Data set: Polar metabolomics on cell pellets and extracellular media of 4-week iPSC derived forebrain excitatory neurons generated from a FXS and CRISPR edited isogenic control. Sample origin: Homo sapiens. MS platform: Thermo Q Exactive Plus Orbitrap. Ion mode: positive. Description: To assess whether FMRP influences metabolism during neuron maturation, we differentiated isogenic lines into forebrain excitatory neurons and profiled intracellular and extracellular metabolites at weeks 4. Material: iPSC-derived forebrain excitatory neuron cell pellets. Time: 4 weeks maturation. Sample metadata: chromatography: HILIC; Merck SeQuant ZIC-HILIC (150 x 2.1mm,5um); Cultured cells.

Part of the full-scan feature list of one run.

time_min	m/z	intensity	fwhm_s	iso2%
1.74	144.982	3.7e5	120	-
1.74	211.181	2.1e5	51	-
1.74	117.147	1.5e5	25	-
1.74	376.306	4.3e4	15	-
1.74	154.061	4.2e4	74	-
1.74	139.062	3.5e4	12	-
1.74	194.104	2.4e4	7	-
1.77	120.102	8.5e4	84	-
1.77	137.065	3.2e4	13	-
1.77	97.992	2.9e4	59	-
1.77	272.258	2.6e4	20	-
1.81	104.107	9.6e5	94	-
1.81	250.051	2.8e5	35	-
1.81	260.072	1.7e5	9	-
1.81	167.093	1.1e5	113	-
1.81	171.186	3.9e4	17	-
1.84	267.174	1.3e5	12	-
1.86	339.289	4.9e5	13	-
1.86	337.274	3.1e5	14	-
1.86	361.274	2.1e5	9	-
1.86	363.289	2.0e5	7	-
1.86	224.112	1.5e5	16	-
1.86	492.323	1.5e5	9	-
1.86	365.305	1.5e5	9	-
1.86	212.091	6.7e4	9	-
1.86	228.123	6.3e4	16	-
1.86	214.099	6.2e4	7	-
1.89	812.544	9.5e5	10	-
1.89	838.559	9.2e5	9	-
1.89	904.590	7.1e5	10	-
1.89	814.559	6.5e5	11	-
1.89	629.551	5.5e5	7	-
1.89	487.297	5.5e5	9	-
1.89	790.561	5.2e5	7	67
1.89	762.528	4.6e5	10	36
1.89	906.604	3.4e5	9	-
1.89	887.563	2.7e5	9	-
1.89	888.572	2.6e5	9	-
1.89	902.575	2.6e5	9	-
1.89	577.519	2.3e5	9	-
1.89	601.519	2.1e5	6	-
1.89	862.558	1.6e5	7	-
1.89	886.557	1.4e5	7	-
1.89	475.297	1.2e5	7	-
1.91	788.545	5.2e5	9	-
1.91	702.214	4.8e5	11	53
1.91	801.552	4.0e5	7	-
1.91	219.174	3.7e5	9	-
1.91	625.519	3.6e5	9	-
1.91	776.558	2.8e5	6	-
1.91	851.252	2.7e5	9	-
1.91	836.544	2.4e5	7	-
1.91	810.528	2.1e5	10	-
1.91	924.270	2.0e5	7	68
1.91	73.828	1.8e5	6	-
1.91	599.504	1.8e5	7	-
1.91	786.528	1.7e5	6	-
1.91	647.459	1.3e5	6	-
1.91	603.535	1.1e5	6	-
1.91	179.126	8.8e4	52	-
1.94	429.373	7.5e5	10	-
1.94	549.452	6.4e5	10	-
1.94	531.441	5.4e5	10	-
1.94	371.101	4.5e5	10	-
1.94	776.232	4.5e5	9	66
1.94	73.717	4.4e5	9	-
1.94	545.456	4.4e5	9	-
1.94	654.332	4.0e5	9	-
1.94	493.389	3.9e5	7	-
1.94	81.505	3.8e5	7	-
1.94	563.467	3.6e5	9	-
1.94	779.578	3.2e5	14	-
1.94	269.226	2.9e5	11	-
1.94	850.251	2.9e5	9	-
1.94	566.551	2.5e5	7	-
1.94	538.520	2.4e5	7	-
1.94	75.609	2.2e5	7	-
1.94	580.494	1.9e5	7	-
1.96	766.538	1.1e6	14	-
1.96	463.332	9.2e5	11	-
1.96	628.195	5.3e5	11	53
1.96	466.175	4.5e5	10	-
1.96	421.285	4.5e5	13	-
1.96	554.176	4.4e5	10	-
1.96	740.522	3.6e5	10	-
1.96	832.585	3.6e5	10	-
1.96	532.442	3.4e5	9	-
1.96	760.513	3.3e5	9	-
1.96	449.149	2.5e5	6	-
1.96	531.409	2.4e5	9	-
1.96	223.064	2.2e5	9	-
1.96	815.634	2.2e5	7	-
1.96	445.120	2.0e5	6	-
1.96	860.615	1.6e5	6	-
1.98	84.285	1.1e6	14	-
1.98	806.570	9.7e5	16	-
1.98	754.537	9.7e5	16	-
1.98	834.600	9.2e5	16	-
1.98	84.620	9.0e5	14	-
1.98	744.589	7.8e5	24	-
1.98	796.584	7.7e5	27	-
1.98	772.584	7.6e5	20	-
1.98	774.599	7.6e5	23	-
1.98	838.630	6.4e5	20	26
1.98	745.557	6.1e5	20	-
1.98	768.589	5.7e5	20	-
1.98	766.574	5.6e5	21	-
1.98	369.351	5.5e5	7	-
1.98	794.605	5.3e5	18	-
1.98	431.179	5.0e5	13	-
1.98	716.522	5.0e5	20	-
1.98	87.400	4.8e5	18	-
1.98	84.396	4.6e5	20	-
1.98	728.557	4.4e5	30	-
1.98	293.191	4.2e5	7	-
1.98	81.393	4.2e5	11	-
1.98	792.590	3.8e5	10	-
1.98	742.538	3.3e5	21	-
1.98	86.952	3.3e5	11	-
1.98	399.251	3.0e5	7	-
1.98	279.232	2.9e5	7	-
1.98	486.343	2.7e5	10	-
1.98	87.176	2.6e5	11	-
1.98	89.842	2.5e5	7	-
1.98	81.730	2.3e5	9	-
1.98	442.316	2.3e5	6	-
1.98	90.066	2.2e5	6	-
2.01	720.553	1.0e6	24	-
2.01	620.437	9.3e5	14	-
2.01	81.506	7.6e5	10	-
2.01	336.228	6.4e5	11	-
2.01	427.305	6.3e5	14	-
2.01	330.227	6.3e5	17	-
2.01	386.196	6.2e5	10	-
2.01	794.568	6.1e5	26	-
2.01	81.170	6.0e5	18	-
2.01	81.618	5.9e5	11	-
2.01	295.227	5.0e5	11	-
2.01	336.326	4.2e5	10	-
2.01	226.180	3.3e5	10	-
2.01	354.336	3.3e5	7	-
2.01	702.506	3.2e5	9	-
2.01	125.000	3.0e5	11	-
2.01	371.198	2.6e5	9	-
2.01	78.504	2.6e5	9	-
2.03	284.295	7.8e5	10	-
2.03	295.190	7.2e5	14	-
2.03	352.321	5.8e5	10	-
2.03	341.174	5.3e5	10	-
2.03	357.170	5.2e5	13	-
2.03	378.212	5.1e5	13	-
2.03	344.243	5.0e5	9	-
2.03	716.558	4.9e5	24	-
2.03	84.507	4.9e5	9	-
2.03	678.506	4.9e5	20	-
2.03	291.253	4.2e5	7	-
2.03	359.164	4.1e5	7	-
2.03	352.306	3.8e5	9	-
2.03	339.253	3.7e5	9	-
2.03	396.332	3.7e5	7	-
2.03	384.311	2.8e5	6	-
2.05	249.112	1.1e6	10	-
2.05	281.102	1.1e6	10	-
2.05	415.212	1.0e6	13	-
2.05	318.191	1.0e6	11	-
2.05	413.176	9.6e5	11	-
2.05	430.203	8.6e5	11	-
2.05	269.174	7.7e5	16	-
2.05	132.081	7.6e5	16	-
2.05	358.222	7.6e5	10	-
2.05	256.263	6.9e5	6	-
2.05	147.065	6.7e5	9	-
2.05	125.096	6.7e5	11	-
2.05	508.180	6.7e5	10	-
2.05	251.164	6.0e5	18	-
2.05	334.186	6.0e5	13	-
2.05	311.185	5.7e5	16	-
2.05	718.573	5.6e5	17	-
2.05	149.133	5.3e5	13	-
2.05	558.319	5.0e5	9	-
2.05	309.206	4.8e5	13	-
2.05	460.269	4.7e5	16	-
2.05	221.117	4.6e5	16	-
2.05	297.242	4.5e5	10	-
2.05	151.112	4.3e5	29	-
2.05	279.159	4.2e5	31	-
2.05	446.275	4.1e5	7	-
2.05	320.131	4.0e5	7	-
2.05	135.117	3.9e5	21	-
2.05	392.228	3.9e5	17	-
2.05	171.102	3.7e5	27	-
2.05	386.254	3.7e5	7	-
2.05	255.195	3.7e5	6	-
2.05	95.050	3.4e5	24	-
2.05	183.138	3.1e5	24	-
2.05	281.139	2.6e5	6	-
2.05	265.216	2.6e5	6	-
2.05	279.195	2.6e5	7	-
2.05	127.112	2.3e5	9	-
2.08	177.091	1.1e6	26	-
2.08	123.117	9.8e5	14	-
2.08	137.096	8.8e5	20	-
2.08	209.154	8.6e5	14	-
2.08	211.133	8.5e5	23	-
2.08	99.044	8.1e5	10	-
2.08	271.154	7.8e5	14	-
2.08	139.112	7.8e5	27	-
2.08	119.086	7.6e5	14	-
2.08	746.605	7.6e5	24	-
2.08	139.075	7.2e5	11	-
2.08	181.122	7.1e5	26	-
2.08	530.288	6.9e5	7	-
2.08	251.128	6.7e5	21	-
2.08	376.233	5.9e5	16	-
2.08	742.574	5.7e5	18	-
2.08	237.149	5.7e5	19	-
2.08	346.222	5.1e5	16	-
2.08	167.107	5.1e5	27	-
2.08	109.065	4.9e5	26	-
2.08	360.238	4.9e5	17	-
2.08	773.588	4.7e5	20	-
2.08	253.180	4.6e5	17	-
2.08	325.201	4.6e5	9	-
2.08	428.337	4.5e5	17	-
2.08	474.249	4.4e5	14	-
2.08	239.164	4.4e5	24	-
2.08	362.217	4.2e5	11	-
2.08	147.117	4.2e5	16	-
2.08	129.055	4.1e5	14	-
2.08	767.577	4.0e5	11	-
2.08	213.149	4.0e5	23	-
2.08	211.169	3.9e5	24	-
2.08	415.175	3.6e5	7	-
2.08	258.170	3.5e5	6	-
2.08	402.190	3.5e5	9	-
2.08	81.070	3.4e5	27	-
2.08	83.050	3.4e5	29	-
2.08	207.138	3.0e5	6	-
2.08	301.165	2.9e5	13	-
2.08	145.101	2.9e5	10	-
2.08	175.075	2.7e5	11	-
2.08	159.117	2.6e5	6	-
2.10	344.185	1.0e6	11	-
2.10	237.133	8.5e5	9	-
2.10	99.081	7.1e5	26	-
2.10	209.060	5.1e5	9	-
2.10	253.143	5.1e5	27	-
2.10	107.086	5.0e5	29	-
2.10	332.207	4.9e5	14	-
2.10	288.253	4.8e5	16	-
2.10	225.149	4.5e5	16	-
2.10	111.044	4.5e5	17	-
2.10	268.176	4.4e5	14	-
2.10	380.227	4.4e5	7	-
2.10	285.170	4.3e5	10	-
2.10	127.076	4.2e5	24	-
2.10	151.148	4.1e5	9	-
2.10	717.591	4.0e5	17	-
2.10	193.159	4.0e5	24	-
2.10	341.196	3.8e5	9	-
2.10	135.081	3.4e5	13	-
2.10	85.065	3.3e5	26	-
2.10	137.133	3.2e5	10	-
2.10	165.127	2.8e5	9	-
2.10	113.096	2.6e5	21	-
2.12	240.141	1.1e6	9	-
2.12	320.207	1.0e6	14	-
2.12	274.165	8.1e5	23	-
2.12	272.186	8.1e5	17	-
2.12	421.317	7.2e5	16	-
2.12	485.358	6.6e5	11	-
2.12	153.091	6.2e5	27	-
2.12	675.543	6.1e5	7	-
2.12	311.206	5.6e5	13	-
2.12	300.217	4.6e5	19	-
2.12	745.593	4.2e5	18	-
2.12	282.228	4.0e5	9	-
2.12	720.588	3.9e5	26	-
2.12	464.228	3.8e5	19	-
2.12	701.560	3.7e5	14	-
2.12	492.125	3.7e5	14	-
2.12	719.576	3.2e5	26	-
2.12	84.284	2.9e5	17	-
2.15	71.051	8.7e5	10	-
2.15	305.136	8.5e5	11	-
2.15	188.128	7.0e5	20	-
2.15	239.128	4.0e5	23	-
2.15	185.117	3.8e5	23	-
2.15	372.217	3.7e5	19	-
2.17	100.076	7.8e5	56	-
2.17	163.075	6.5e5	17	-
2.17	261.110	5.4e5	16	-
2.17	386.275	5.3e5	13	-
2.17	81.618	4.5e5	17	-
2.17	747.608	4.5e5	27	-
2.17	780.589	4.5e5	31	-
2.17	209.117	4.4e5	26	-
2.17	775.603	4.1e5	24	-
2.17	175.112	3.4e5	19	-
2.17	348.238	2.9e5	20	-
2.17	770.604	2.6e5	27	-
2.20	524.372	9.0e5	11	-
2.20	155.107	7.3e5	27	-
2.20	460.311	5.5e5	7	-
2.20	636.398	4.9e5	6	-
2.20	196.154	4.8e5	17	-
2.20	197.117	4.6e5	19	-
2.20	98.985	4.5e5	14	-
2.20	265.143	3.9e5	10	-
2.20	449.236	3.6e5	19	-
2.20	334.222	3.1e5	19	-
2.20	87.511	2.4e5	18	-
2.22	240.161	9.6e5	13	-
2.22	240.144	8.0e5	14	-
2.22	408.188	5.8e5	10	-
2.22	93.070	4.6e5	21	-
2.22	241.144	4.4e5	19	-
2.22	251.185	4.2e5	10	-
2.22	246.170	3.7e5	17	-
2.22	672.910	3.4e5	7	-
2.22	213.112	3.1e5	17	-
2.24	115.076	9.2e5	27	-
2.24	522.356	8.9e5	11	-
2.24	372.259	7.9e5	9	-
2.24	716.435	7.0e5	7	-
2.24	169.086	6.8e5	27	-
2.24	240.157	6.8e5	9	-
2.24	694.422	6.4e5	9	-
2.24	738.448	6.3e5	9	-
2.24	760.462	6.1e5	7	-
2.24	813.683	5.7e5	29	-
2.24	729.591	5.3e5	21	-
2.24	340.158	4.5e5	11	-
2.24	223.133	4.2e5	11	-
2.24	702.542	4.1e5	30	-
2.24	324.202	3.8e5	13	-
2.24	306.191	3.8e5	17	-
2.24	628.383	3.7e5	9	-
2.24	147.081	3.6e5	31	-
2.24	350.217	2.9e5	14	-
2.27	334.238	1.0e6	11	-
2.27	141.091	7.7e5	29	-
2.27	205.155	7.6e5	21	-
2.27	336.202	7.5e5	23	-
2.27	298.222	7.3e5	13	-
2.27	101.060	6.2e5	29	-
2.27	570.359	5.8e5	7	-
2.27	520.335	5.8e5	10	-
2.27	92.037	5.2e5	172	-
2.27	364.233	5.2e5	27	-
2.27	526.333	4.7e5	6	-
2.27	193.122	4.4e5	27	-
2.27	402.270	4.4e5	6	-
2.27	782.975	3.8e5	7	-
2.27	360.202	3.7e5	7	-
2.27	650.396	3.7e5	10	-
2.27	804.487	3.6e5	7	-
2.27	272.259	3.5e5	9	-
2.27	229.144	3.2e5	11	-
2.27	425.157	2.8e5	10	-
2.27	237.196	2.8e5	46	-
2.27	169.122	2.6e5	14	-
2.29	476.307	9.9e5	9	-
2.29	494.324	6.7e5	11	-
2.29	230.248	6.2e5	13	-
2.29	672.409	4.7e5	10	-
2.29	290.160	4.2e5	19	-
2.29	336.238	3.6e5	17	-
2.29	304.176	3.0e5	11	-
2.29	257.222	2.9e5	11	-
2.29	278.160	2.9e5	13	-
2.29	191.107	2.7e5	16	-
2.29	205.123	2.3e5	11	-
2.31	358.244	5.8e5	11	-
2.31	219.175	3.7e5	19	-
2.31	290.196	3.3e5	13	-
2.31	608.387	3.2e5	7	-
2.31	180.175	3.1e5	9	-
2.31	410.275	2.8e5	9	-
2.34	309.148	6.6e5	10	-
2.34	417.154	6.0e5	9	-
2.34	352.233	5.9e5	17	-
2.34	297.191	4.9e5	11	-
2.34	124.084	3.1e5	16	-
2.34	163.148	2.4e5	9	-
2.34	304.212	2.4e5	13	-
2.34	214.180	2.3e5	11	-
2.36	314.217	7.7e5	14	-
2.36	434.181	3.7e5	6	-
2.36	289.249	3.0e5	6	-
2.36	215.128	2.6e5	14	-
2.36	260.149	2.6e5	14	-
2.39	212.165	7.0e5	7	-
2.39	216.196	4.2e5	16	-
2.39	200.128	3.8e5	10	-
2.39	103.077	3.6e5	11	-
2.39	243.123	3.3e5	7	-
2.39	195.102	3.1e5	16	-
2.39	230.175	3.0e5	6	-
2.39	181.086	2.9e5	9	-
